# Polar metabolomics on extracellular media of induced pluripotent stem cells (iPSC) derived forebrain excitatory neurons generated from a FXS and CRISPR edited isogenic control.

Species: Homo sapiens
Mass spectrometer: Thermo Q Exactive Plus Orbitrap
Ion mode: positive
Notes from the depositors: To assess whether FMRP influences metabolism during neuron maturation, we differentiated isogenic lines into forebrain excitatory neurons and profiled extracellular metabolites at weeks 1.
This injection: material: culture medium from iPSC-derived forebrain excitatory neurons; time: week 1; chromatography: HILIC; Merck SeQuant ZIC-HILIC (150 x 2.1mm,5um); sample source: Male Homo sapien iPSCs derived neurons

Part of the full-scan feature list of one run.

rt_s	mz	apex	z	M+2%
6	98.072	1.7e6	-	-
6	112.087	1.3e6	-	-
6	97.076	1.2e6	-	-
9	124.087	5.6e5	-	-
10	73.077	1.5e6	-	-
18	136.062	1.8e6	-	-
25	74.097	3.6e6	-	-
26	168.069	6.3e6	-	-
29	136.062	1.7e6	-	-
29	98.072	1.6e6	-	-
29	104.107	8.5e5	-	-
34	104.107	6.8e5	-	-
38	74.097	4.0e6	-	-
38	88.076	2.5e6	-	-
38	171.149	2.0e6	-	-
39	116.071	7.5e5	-	-
41	107.061	9.2e5	-	-
41	127.123	7.3e5	-	-
48	73.077	1.7e6	-	-
50	168.069	4.8e6	-	-
50	136.062	1.7e6	-	-
50	98.072	1.6e6	-	-
50	131.118	1.1e6	1	-
50	95.061	8.3e5	-	-
50	127.087	6.7e5	-	-
55	130.123	6.9e5	-	-
60	130.159	1.1e7	1	-
60	104.107	8.0e5	-	-
61	95.061	7.1e5	-	-
63	74.097	3.5e6	-	-
64	73.077	1.4e6	-	-
64	131.162	9.9e5	1	-
66	74.097	4.2e6	-	-
66	95.061	7.1e5	-	-
67	107.061	6.2e5	-	-
68	171.149	2.2e6	-	-
71	104.107	6.4e5	-	-
71	113.108	5.5e5	-	-
77	107.061	5.8e5	-	-
79	110.072	7.9e5	-	-
79	127.087	6.5e5	-	-
79	113.071	5.4e5	-	-
82	113.108	6.1e5	-	-
84	136.062	1.5e6	-	-
93	74.097	4.2e6	-	-
95	116.071	6.9e5	-	-
96	107.061	5.5e5	-	-
98	95.061	7.3e5	-	-
99	72.081	5.3e5	-	-
100	88.076	2.5e6	-	-
105	90.092	1.2e6	-	-
105	237.196	1.0e6	-	-
106	74.097	4.4e6	-	-
106	136.062	1.5e6	-	-
106	130.123	7.5e5	-	-
106	107.061	5.5e5	-	-
108	73.077	1.7e6	-	-
108	112.087	1.1e6	-	-
108	127.087	6.5e5	-	-
119	393.286	2.7e6	1	3
119	376.259	2.0e6	1	-
119	449.348	8.8e5	1	-
121	387.180	1.0e6	1	-
124	98.985	3.2e6	-	-
125	470.116	3.0e6	-	-
125	492.125	2.7e6	1	-
125	470.198	7.1e5	-	-
125	470.049	6.6e5	-	-
125	470.078	6.1e5	-	-
125	71.048	5.6e5	-	-
126	176.995	1.7e6	1	-
126	140.011	1.2e6	-	-
126	961.261	1.1e6	1	-
128	470.143	5.3e8	1	3
128	206.104	9.5e7	1	-
128	136.062	3.6e7	1	-
128	939.279	2.9e7	1	13
128	265.047	2.6e7	1	2
128	97.029	2.1e6	1	-
128	207.101	1.8e6	1	-
128	104.364	1.3e6	-	-
128	117.535	1.1e6	-	-
128	119.035	1.1e6	-	-
128	71.048	7.6e5	-	-
128	137.059	6.8e5	-	-
135	123.081	5.8e5	-	-
136	290.269	1.9e6	1	-
138	130.159	8.8e5	-	-
139	228.085	7.5e5	1	-
141	226.180	5.4e5	-	-
144	309.148	1.1e7	1	4
144	343.295	6.6e5	1	-
144	331.129	5.6e5	-	-
145	708.242	1.8e6	1	-
145	240.123	8.0e5	1	-
146	266.161	1.6e6	1	-
146	611.189	1.1e6	1	3
148	275.139	9.2e5	1	-
149	112.087	7.7e5	-	-
149	239.148	5.8e5	1	26
151	114.092	2.9e6	-	-
151	220.097	1.6e6	1	-
151	130.159	1.1e6	-	-
151	488.154	1.0e6	1	-
151	90.092	9.8e5	-	-
151	239.139	9.3e5	1	-
151	97.076	7.4e5	-	-
152	282.114	5.1e6	2	-
154	112.087	1.0e6	-	-
154	104.071	7.9e5	-	-
154	110.072	6.4e5	-	-
154	127.087	5.6e5	-	-
155	168.069	2.6e6	1	-
155	194.085	1.1e6	-	-
155	131.118	9.8e5	-	-
155	95.061	7.8e5	-	-
155	190.051	7.6e5	-	-
155	130.123	6.1e5	-	-
155	113.108	6.1e5	1	-
155	127.123	5.7e5	-	-
158	400.101	8.9e7	1	-
158	114.092	1.4e7	1	-
159	116.071	9.4e5	-	-
159	267.145	7.0e5	-	-
161	799.195	7.3e5	1	-
162	402.106	1.9e6	1	-
162	400.129	5.5e5	-	-
164	110.072	6.2e5	-	-
165	422.083	1.7e6	-	-
165	97.076	1.0e6	-	-
165	116.071	8.4e5	-	-
169	338.145	7.9e6	1	2
169	74.097	4.5e6	-	-
171	73.077	1.5e6	-	-
171	90.092	1.2e6	-	-
171	104.071	7.0e5	-	-
175	74.097	4.5e6	-	-
175	97.076	9.8e5	-	-
175	95.061	6.5e5	-	-
178	115.087	5.9e5	-	-
179	130.159	1.2e6	-	-
179	112.087	1.0e6	-	-
182	224.114	4.1e7	1	-
182	154.072	5.6e6	1	-
182	168.069	2.8e6	-	-
182	225.111	7.3e5	1	-
184	73.077	1.6e6	-	-
184	131.118	7.2e5	-	-
184	95.061	6.4e5	-	-
189	74.097	4.2e6	-	-
191	124.059	1.5e6	-	-
194	186.112	2.6e6	-	-
195	74.097	4.3e6	-	-
195	355.063	1.6e6	1	4
195	112.087	1.2e6	-	-
195	90.092	1.0e6	-	-
197	168.069	2.0e6	-	-
197	167.093	1.8e6	-	-
197	97.076	1.0e6	-	-
198	123.055	5.1e7	1	-
198	124.059	3.3e6	1	-
201	172.097	1.4e6	1	-
201	130.159	1.1e6	-	-
201	112.087	9.2e5	-	-
201	95.061	7.3e5	-	-
204	167.093	3.5e6	1	-
204	97.076	1.1e6	-	-
207	90.092	1.2e6	-	-
208	341.127	5.1e6	1	1
208	74.097	5.1e6	-	-
208	112.087	1.1e6	-	-
208	95.061	7.4e5	-	-
211	90.092	9.6e5	-	-
214	131.118	9.4e5	-	-
217	95.061	7.2e5	-	-
217	91.055	6.4e5	1	-
218	90.092	1.0e6	-	-
221	178.123	2.8e7	1	-
221	97.076	1.2e6	1	-
226	139.050	6.7e6	1	-
226	128.954	5.9e5	-	-
227	121.040	1.4e7	1	-
227	93.045	8.0e5	1	-
227	124.076	5.3e5	1	7
230	157.170	6.1e5	1	-
231	170.081	8.2e7	1	-
231	152.071	1.4e7	1	-
231	74.097	5.2e6	-	-
231	134.060	2.4e6	1	-
238	168.066	8.4e5	1	14
240	73.077	1.7e6	-	-
240	226.118	1.6e6	-	-
240	150.055	1.4e6	1	-
240	97.076	1.3e6	-	-
240	90.092	1.3e6	-	-
240	130.159	1.2e6	-	-
240	112.087	1.1e6	-	-
240	83.061	6.9e5	-	-
240	113.071	6.9e5	1	-
240	124.087	6.3e5	-	-
240	111.092	6.1e5	-	-
241	150.113	1.0e6	-	-
244	74.097	5.4e6	-	-
244	95.061	8.8e5	-	-
244	113.108	6.2e5	-	-
244	128.954	6.1e5	-	-
244	118.123	5.7e5	-	-
246	232.154	1.6e6	1	-
247	470.143	7.7e5	-	-
250	98.072	1.6e6	-	-
250	112.087	1.1e6	1	-
250	110.072	9.9e5	1	-
252	130.159	1.0e6	-	-
254	470.143	7.0e6	-	-
254	74.097	4.9e6	-	-
254	171.149	2.3e6	-	-
254	400.101	1.6e6	-	-
254	276.196	1.2e6	-	-
254	144.982	9.1e5	-	-
259	268.104	1.1e6	1	-
263	222.116	2.8e6	1	-
265	73.077	1.4e6	-	-
266	402.126	1.3e6	1	-
270	116.071	1.3e6	1	-
272	200.092	9.3e6	1	1
273	305.124	7.9e5	1	-
275	95.061	6.9e5	-	-
276	220.118	7.5e6	1	1
276	90.092	1.0e6	-	-
276	242.100	6.9e5	-	-
276	113.108	6.1e5	-	-
282	114.066	1.4e6	-	-
282	130.159	9.3e5	-	-
285	115.087	1.3e6	-	-
286	118.086	1.6e7	-	-
286	74.097	5.5e6	1	-
286	114.066	2.1e6	1	-
286	90.092	1.3e6	-	-
286	194.118	1.2e6	-	-
286	97.076	1.2e6	-	-
286	130.159	1.1e6	-	-
286	245.095	9.4e5	1	-
286	95.061	7.8e5	-	-
286	111.056	6.0e5	-	-
286	104.107	5.9e5	-	-
288	103.055	5.6e6	-	-
288	118.065	2.5e6	-	-
288	202.107	7.3e5	-	-
289	107.049	1.6e6	-	-
292	171.113	4.3e6	-	-
292	168.069	2.0e6	-	-
293	91.055	2.4e6	-	-
295	118.065	1.4e7	1	7
295	120.076	3.0e6	-	-
296	149.060	6.4e6	1	-
296	190.086	4.5e6	1	-
296	131.049	4.5e6	1	-
296	328.139	2.8e6	1	-
296	350.121	2.6e6	1	-
296	172.106	2.3e6	-	-
296	119.073	8.1e5	-	-
298	166.086	4.8e8	1	-
298	120.081	4.7e8	1	-
298	103.055	3.4e7	1	-
298	144.081	8.7e6	1	-
298	107.049	3.8e6	1	-
298	91.055	3.2e6	1	-
298	167.083	2.0e6	1	-
298	207.113	1.4e6	-	-
298	418.112	1.1e6	-	-
298	121.065	7.7e5	-	-
298	105.070	6.2e5	-	-
298	77.039	6.0e5	-	-
298	148.076	5.4e5	-	-
299	210.050	2.3e6	-	-
299	126.101	1.8e6	-	-
299	409.066	8.8e5	-	-
299	140.068	6.7e5	-	-
301	131.049	4.6e6	-	-
301	120.085	2.1e6	-	-
301	166.092	2.0e6	-	-
301	121.078	1.7e6	1	-
301	387.084	9.2e5	1	36
301	120.095	9.1e5	-	-
301	102.047	9.0e5	-	-
301	166.106	7.7e5	-	-
301	93.070	6.0e5	-	-
302	166.080	2.1e6	-	-
302	188.068	8.2e5	-	-
302	166.068	6.4e5	-	-
303	166.109	5.3e5	-	-
305	137.046	1.5e6	-	-
305	268.133	9.1e5	-	-
308	121.078	8.6e5	-	-
309	212.095	2.0e7	1	6
309	234.077	4.8e6	1	5
309	330.059	2.3e6	1	-
309	250.051	1.7e6	-	-
309	156.042	8.1e5	-	-
311	316.136	7.2e5	1	-
313	294.154	1.5e6	1	-
315	137.046	1.1e7	1	1
315	74.097	5.0e6	-	-
315	159.028	3.2e6	1	-
315	88.076	2.8e6	-	-
315	276.196	9.9e5	-	-
315	73.077	9.2e5	-	-
315	144.066	7.0e5	-	-
315	110.072	5.5e5	-	-
316	112.051	7.1e5	-	-
318	86.097	4.7e6	-	-
318	112.087	8.5e5	-	-
319	98.072	1.1e6	1	-
319	72.081	5.6e5	-	-
321	104.071	1.1e6	-	-
321	119.090	8.2e5	-	-
321	95.061	7.7e5	-	-
322	86.097	2.2e7	1	-
322	224.128	1.6e6	-	-
322	130.159	9.1e5	-	-
324	121.084	1.6e6	-	-
324	174.076	7.4e5	1	-
325	190.107	6.2e5	-	-
326	86.097	4.8e7	1	-
326	168.069	2.1e6	-	-
326	194.085	1.1e6	-	-
328	139.119	1.4e6	-	-
328	90.092	9.5e5	-	-
328	97.076	6.9e5	-	-
328	144.102	6.7e5	1	-
328	92.111	6.1e5	-	-
332	124.087	4.2e6	1	-
332	168.077	2.2e6	1	-
332	95.061	1.1e6	-	-
334	74.097	4.1e6	-	-
334	110.072	7.5e5	-	-
334	975.383	5.8e5	-	-
335	450.193	1.4e6	1	-
335	284.163	1.0e6	-	-
335	99.091	6.1e5	-	-
336	198.087	5.3e6	1	-
336	239.146	1.1e6	-	-
339	239.086	1.9e6	-	-
341	477.204	1.3e8	1	7
341	87.100	6.2e6	-	-
341	715.303	4.8e6	1	16
341	204.123	1.4e6	-	-
342	239.106	1.0e9	1	4
343	240.104	6.1e6	-	-
343	953.401	1.3e6	1	20
343	477.240	7.6e5	-	-
345	239.126	1.8e6	-	-
345	132.096	1.6e6	-	-
345	173.128	1.0e6	-	-
345	238.987	9.4e5	-	-
346	370.200	1.8e7	1	4
346	239.118	6.3e6	-	-
346	239.116	5.5e6	-	-
346	239.090	2.9e6	-	-
346	239.082	1.6e6	-	-
346	239.133	9.9e5	-	-
346	99.091	9.8e5	-	-
346	80.050	7.1e5	-	-
346	152.037	6.4e5	-	-
348	132.102	3.2e8	1	-
348	86.097	2.1e8	1	-
348	133.105	2.2e7	1	-
348	239.129	1.1e6	-	-
348	87.094	9.8e5	-	-
348	239.224	9.3e5	-	-
349	239.139	1.8e6	-	-
349	239.066	1.2e6	-	-
349	239.075	9.4e5	-	-
350	86.097	1.8e8	1	-
350	104.053	2.3e6	-	-
352	99.091	7.1e5	-	-
352	92.111	6.3e5	-	-
353	87.100	9.5e6	-	-
353	132.097	1.7e6	-	-
353	533.124	1.1e6	-	-
353	79.042	7.2e5	-	-
356	104.053	4.4e6	1	5
356	388.157	1.1e6	1	-
356	102.055	8.0e5	-	-
358	150.058	3.3e7	1	4
358	133.032	1.3e7	1	4
358	443.195	7.3e6	1	5
358	499.187	5.0e6	1	8
358	737.285	2.5e6	1	-
358	144.081	1.4e6	-	-
358	156.072	1.4e6	-	-
358	297.159	6.3e5	-	-
358	138.049	6.1e5	-	-
359	159.092	2.1e6	1	-
359	132.081	1.3e6	-	-
360	188.071	7.3e7	1	-
360	205.097	4.4e7	1	-
360	146.060	3.6e6	1	-
360	170.060	6.8e5	-	-
362	118.065	1.6e6	-	-
